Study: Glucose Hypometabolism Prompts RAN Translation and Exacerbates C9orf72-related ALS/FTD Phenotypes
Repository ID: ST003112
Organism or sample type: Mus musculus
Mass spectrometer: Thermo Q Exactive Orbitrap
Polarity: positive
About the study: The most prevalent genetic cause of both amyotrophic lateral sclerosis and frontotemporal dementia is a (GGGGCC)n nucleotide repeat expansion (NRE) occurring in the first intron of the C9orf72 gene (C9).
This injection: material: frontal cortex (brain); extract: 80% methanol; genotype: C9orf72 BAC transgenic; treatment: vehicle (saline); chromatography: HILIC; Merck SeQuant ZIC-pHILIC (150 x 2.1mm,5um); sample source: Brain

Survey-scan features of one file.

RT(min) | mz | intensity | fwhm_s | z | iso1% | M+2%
8.36 | 381.084 | 4.1e4 | 7 | - | - | -
8.36 | 107.114 | 4.0e4 | 10 | - | - | -
8.36 | 270.201 | 3.8e4 | 7 | - | - | -
8.38 | 359.103 | 1.9e5 | 14 | 1 | 8 | -
8.38 | 197.004 | 1.8e5 | 13 | - | - | -
8.38 | 225.071 | 1.6e5 | 133 | - | - | -
8.38 | 324.128 | 7.9e4 | 8 | - | - | -
8.38 | 242.052 | 5.1e4 | 13 | - | - | -
8.38 | 190.996 | 4.3e4 | 12 | - | - | -
8.38 | 166.054 | 4.2e4 | 5 | - | - | -
8.38 | 191.102 | 3.3e4 | 11 | - | - | -
8.40 | 190.143 | 1.9e5 | 16 | 1 | 8 | -
8.40 | 631.121 | 1.2e5 | 8 | - | - | -
8.40 | 269.044 | 7.4e4 | 11 | - | - | -
8.40 | 215.040 | 7.3e4 | 10 | - | - | -
8.40 | 326.046 | 5.2e4 | 7 | - | - | -
8.40 | 207.077 | 5.1e4 | 12 | - | - | -
8.40 | 184.045 | 4.5e4 | 48 | - | - | -
8.40 | 360.047 | 4.4e4 | 7 | - | - | -
8.40 | 212.978 | 4.2e4 | 7 | - | - | -
8.40 | 292.102 | 3.8e4 | 10 | - | - | -
8.40 | 385.100 | 3.1e4 | 6 | - | - | -
8.40 | 247.003 | 2.9e4 | 13 | - | - | -
8.40 | 103.992 | 2.9e4 | 7 | - | - | -
8.42 | 325.037 | 9.3e4 | 11 | - | - | -
8.42 | 148.060 | 4.6e4 | 8 | - | - | -
8.42 | 347.155 | 4.6e4 | 10 | - | - | -
8.42 | 310.070 | 4.1e4 | 13 | - | - | -
8.42 | 346.109 | 3.8e4 | 7 | - | - | -
8.42 | 119.060 | 3.5e4 | 13 | - | - | -
8.42 | 238.030 | 3.3e4 | 8 | - | - | -
8.42 | 303.055 | 3.3e4 | 8 | - | - | -
8.42 | 294.092 | 3.2e4 | 14 | - | - | -
8.44 | 250.050 | 1.0e5 | 25 | - | - | -
8.44 | 182.084 | 9.0e4 | 6 | - | - | -
8.44 | 216.049 | 6.4e4 | 12 | - | - | -
8.44 | 179.048 | 4.6e4 | 13 | - | - | -
8.44 | 253.066 | 3.8e4 | 8 | - | - | -
8.44 | 214.145 | 3.3e4 | 5 | - | - | -
8.44 | 189.987 | 3.3e4 | 6 | - | - | -
